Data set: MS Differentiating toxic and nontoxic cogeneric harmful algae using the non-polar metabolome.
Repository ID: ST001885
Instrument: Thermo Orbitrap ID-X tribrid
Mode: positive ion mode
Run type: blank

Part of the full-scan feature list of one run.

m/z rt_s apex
1371.301 447 1.1e5
1101.312 447 1.1e5
1403.398 447 8.9e4
1381.402 447 8.4e4
712.645 447 8.3e4
1392.398 447 5.4e5
1901.530 447 1.3e5
1336.347 447 1.0e5
1407.436 447 8.2e4
1335.348 447 5.5e4
226.951 448 4.2e5
173.448 448 8.3e4
1900.529 448 6.3e4
449.330 448 9.3e4
1100.812 448 5.6e4
239.225 449 8.0e4
429.240 449 1.5e5
494.411 449 1.3e5
522.561 449 8.4e4
1797.465 449 7.2e4
1412.375 449 6.2e4
487.447 450 9.8e4
609.666 450 9.8e4
623.681 450 7.4e4
1737.497 451 6.7e4
1137.821 452 7.1e4
1974.548 453 5.9e4
1290.405 453 3.8e5
1430.346 453 1.4e5
1409.366 453 8.5e4
1317.417 453 5.3e4
1495.470 454 2.9e5
876.887 454 2.0e5
1494.469 454 1.9e5
1445.320 454 1.4e5
294.939 454 1.1e5
415.273 454 1.0e5
1465.417 454 3.9e5
1478.418 454 1.1e5
173.449 454 8.9e4
